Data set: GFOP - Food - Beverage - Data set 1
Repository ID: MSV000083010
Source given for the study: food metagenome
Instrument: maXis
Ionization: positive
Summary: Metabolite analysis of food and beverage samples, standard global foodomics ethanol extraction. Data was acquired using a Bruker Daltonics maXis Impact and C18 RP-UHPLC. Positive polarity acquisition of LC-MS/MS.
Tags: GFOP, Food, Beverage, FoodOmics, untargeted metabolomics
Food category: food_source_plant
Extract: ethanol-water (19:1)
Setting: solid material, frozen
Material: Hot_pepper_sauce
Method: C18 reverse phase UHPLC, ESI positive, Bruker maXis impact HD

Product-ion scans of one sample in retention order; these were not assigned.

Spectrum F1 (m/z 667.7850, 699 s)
667.7849 999
438.2845 63
665.4508 56
409.2650 49
563.3815 45
651.4316 45
467.3000 43
389.2491 43
665.9578 41
351.2214 40
447.2893 38
621.4086 37
665.6972 36
438.7901 35
505.3268 31
666.1966 31
117.0925 26
380.2444 26

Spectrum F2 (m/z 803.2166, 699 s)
803.2175 999
801.5319 72
783.8727 62
438.7861 54
467.3070 53
496.3271 53
117.0917 52
380.2424 50
554.3617 50
784.1964 47
783.5312 46
525.3466 44
525.8519 42
438.2843 39
175.1325 33
800.8698 32
389.2535 31
157.1186 31

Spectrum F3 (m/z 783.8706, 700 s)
783.8711 999
780.0212 60
496.3275 56
409.2679 55
780.2644 48
467.3046 47
438.2815 45
781.1946 42
780.5219 41
117.0883 37
554.3683 37
525.3480 36
389.2522 34
505.3308 32
467.8075 28
380.2475 28
447.2903 27
175.1318 26

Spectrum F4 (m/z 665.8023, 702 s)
662.7001 999
662.9390 972
662.4412 892
438.2925 762
409.2620 593
563.3729 584
467.3055 495
495.3264 490
663.2057 482
662.7867 473
467.8176 424
447.2958 388
409.7691 384
662.5128 384
417.2470 379
621.4133 379
117.0922 370
438.7887 370

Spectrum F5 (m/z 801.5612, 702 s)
467.3105 999
525.3503 798
496.3331 740
438.2880 728
409.2668 721
798.0274 588
186.1248 570
797.5489 548
496.8319 504
583.3952 462
737.5063 460
525.8534 458
563.3666 448
380.2474 443
467.8161 422
783.8676 418
797.7792 418
438.7868 409

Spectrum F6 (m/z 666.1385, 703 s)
438.2808 999
409.2686 771
662.7030 692
662.9510 634
505.3279 576
563.3776 498
621.4119 493
447.2934 489
389.2453 481
467.8101 477
380.2445 452
496.8294 431
409.7683 427
351.7263 390
663.4585 369
663.1917 340
467.3127 319

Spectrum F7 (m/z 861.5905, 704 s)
861.5935 999
803.5529 120
803.2220 114
467.3091 104
438.2865 77
802.8833 74
157.1223 73
438.7914 70
583.8891 70
859.5778 69
525.8490 68
525.3455 66
860.0809 66
803.8906 64
380.2398 64
859.9188 64
859.2399 60
409.2631 58

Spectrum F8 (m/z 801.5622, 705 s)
496.3261 999
438.2910 793
409.2693 732
525.3469 720
467.3066 657
583.3925 573
795.5309 559
554.3643 482
447.2894 479
505.3340 446
554.8753 442
737.5001 439
175.1317 430
797.7849 426
496.8294 415
798.0244 397
799.4838 395
409.7706 390

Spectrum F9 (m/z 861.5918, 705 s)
861.5915 999
803.2135 152
802.8795 151
859.2556 114
803.5552 104
859.5800 94
438.2889 92
803.8820 86
583.3926 81
860.0654 79
858.9061 63
467.3087 61
380.2479 59
496.3211 53
554.3663 53
858.2374 53
859.9233 52
612.4007 49

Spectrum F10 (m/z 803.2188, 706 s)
803.2167 999
496.3290 56
438.2838 54
467.3081 52
525.8510 46
409.2665 45
525.3521 45
380.2461 37
737.5020 36
554.3665 33
496.8337 32
505.3336 29
447.2923 28
99.0797 26
795.5383 26
583.8936 24
438.7881 23
409.7703 22

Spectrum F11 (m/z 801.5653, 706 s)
438.2932 999
467.3091 949
409.2662 828
525.3507 825
679.4575 731
554.8709 649
737.5037 618
380.2447 616
467.8109 616
583.8883 600
447.2935 548
795.5378 537
496.3286 517
554.3684 503
583.3918 485
621.4109 485
496.8332 483
563.3798 478

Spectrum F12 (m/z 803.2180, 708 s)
803.2173 999
438.2896 51
525.3480 50
467.3073 41
496.3276 39
795.5427 38
583.3915 37
409.2668 35
496.8262 28
737.4983 28
554.3676 28
554.8666 26
389.2514 25
505.3303 24
467.8083 23
117.0907 22
612.4131 22
380.2440 21

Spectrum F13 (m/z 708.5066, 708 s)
607.3906 999
663.4510 972
551.3279 882
495.2644 702
664.4540 519
608.3931 456
552.3321 320
496.2686 254
665.4626 129
706.4700 88
705.9731 86
439.2033 84
609.3972 81
553.3312 58
440.2039 50
705.0588 47
706.7192 44

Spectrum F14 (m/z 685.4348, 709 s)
685.4341 999
553.3304 6

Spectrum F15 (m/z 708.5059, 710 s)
607.3901 999
663.4524 944
551.3265 922
495.2659 797
664.4571 578
608.3975 450
552.3302 421
496.2693 243
439.1994 124
609.3918 97
553.3287 92
665.4605 72
610.3953 55
706.4771 44
497.2770 43

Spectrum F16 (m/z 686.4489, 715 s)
686.4477 999
684.0528 115
438.2864 98
467.3030 74
683.4376 74
684.4453 74
380.2432 73
670.7836 67
409.2755 59
389.2525 59
505.3235 56
621.4129 56
466.3045 55

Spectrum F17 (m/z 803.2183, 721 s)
803.2170 999
467.3073 45
496.3285 42
438.2863 42
525.3484 41
409.2657 37
554.3680 29
467.8068 25
496.8310 24
795.5427 24
380.2438 23
351.2234 22
525.8530 22
583.3918 21
737.4995 20
447.2872 18
186.1247 18
612.4106 18

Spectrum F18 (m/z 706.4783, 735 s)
706.4779 999
704.6652 92
409.2665 64
704.8546 59
704.4495 45

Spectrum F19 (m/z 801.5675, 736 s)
496.3269 999
438.2892 955
467.3058 862
525.8504 755
737.5031 685
554.3715 662
525.3466 616
380.2447 510
409.2660 473
438.7914 464
799.4813 438
612.4118 415
409.7642 400
447.2918 363
583.3979 343
795.5410 338
186.1241 333
467.8095 329

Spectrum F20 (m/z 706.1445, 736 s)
706.1465 999
703.4594 75
409.2683 70
704.4476 52
495.2737 51
351.2300 50
438.2864 47
702.9636 44
467.8006 43

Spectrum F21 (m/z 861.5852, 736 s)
861.5948 999
803.2149 114
803.5322 97
186.1245 89
859.5829 88
496.3271 83
467.3152 81
380.2485 78
859.2455 74
802.8822 63
583.8937 58
803.8984 57
563.3786 52
641.4374 52
496.8321 49
554.3716 48
859.9225 45
554.8760 45

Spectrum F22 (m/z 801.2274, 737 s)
467.3083 999
525.3467 921
438.2868 868
409.2651 693
795.5455 677
554.3635 665
496.8310 628
505.3404 619
496.3251 596
117.0911 587
679.4535 545
525.8520 516
438.7921 506
799.4871 479
612.4109 474
351.2227 460
467.8050 458
380.2470 437

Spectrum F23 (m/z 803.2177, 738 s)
803.2186 999
496.3289 59
467.3081 46
438.2917 39
525.3503 37
554.3693 34
409.2645 34
583.3922 30
117.0917 29
795.5375 29
801.5367 26
554.8723 25
186.1243 23
737.5018 23
563.3764 21
496.8259 19
801.2836 19
505.3334 19

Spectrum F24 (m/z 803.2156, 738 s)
803.2177 999
525.3501 42
409.2678 39
467.3071 38
438.2896 35
496.3258 33
795.5431 31
380.2462 30
554.3666 29
409.7660 24
621.4196 23
737.5032 23
679.4540 22
117.0920 21
467.8106 21
801.5481 20
496.8320 20
612.4132 20

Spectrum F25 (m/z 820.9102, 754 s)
525.3453 999
467.3073 817
496.3307 764
438.2848 754
554.3735 707
496.8310 642
409.7720 542
467.8106 512
583.3843 477
612.4069 460
409.2677 417
389.2504 412
244.1636 405
817.0482 400
351.2249 382
117.0881 357
438.7800 350
795.5463 345

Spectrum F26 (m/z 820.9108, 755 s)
467.3046 999
496.3302 829
525.8459 750
554.3697 702
409.2644 600
380.2497 569
641.4365 562
438.2892 544
525.3474 544
612.9186 489
679.4587 482
233.1728 455
583.3931 455
447.2940 442
496.8322 442
467.8143 421
737.5034 419
817.0422 415

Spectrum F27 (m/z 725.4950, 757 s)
725.4951 999
685.4395 102
722.4822 76
722.2726 73
438.2936 63
309.2834 61
505.3335 61
99.0825 59
554.3727 59
380.2421 56
525.3600 54
685.4026 54

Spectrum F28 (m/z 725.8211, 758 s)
725.8271 999
157.1223 82
724.3151 80
380.2381 75
686.4423 69
685.4338 68
409.2737 66
389.2452 61
467.3147 56
679.4621 56
722.4881 54

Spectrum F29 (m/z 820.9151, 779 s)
438.2873 999
496.3338 984
467.3066 978
409.2659 963
554.3627 762
447.2887 622
583.4000 578
467.8109 551
438.7856 513
525.3497 511
612.4160 507
389.2516 463
380.2473 454
175.1302 421
737.5048 396
496.8358 379
525.8511 371
795.5468 356

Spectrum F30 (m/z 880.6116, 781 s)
880.6053 999
878.6027 123
822.5695 104
878.3365 66
822.8954 61
822.2335 60
525.3493 54
878.8370 50
823.2374 50
467.3058 47
496.3317 43
878.9182 43
878.0856 42
737.4974 40
438.2842 40
322.2045 40
554.3630 35
554.8776 35

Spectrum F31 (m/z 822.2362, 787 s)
822.2334 999
819.5538 128
820.0560 91
819.8030 89
820.3010 62
525.3467 61
467.3139 56
820.5474 54
438.2941 53
496.3302 43
525.8569 41
554.8613 36
371.2457 35
763.5034 34
496.8352 33
447.2912 30
380.2472 29
184.0749 28
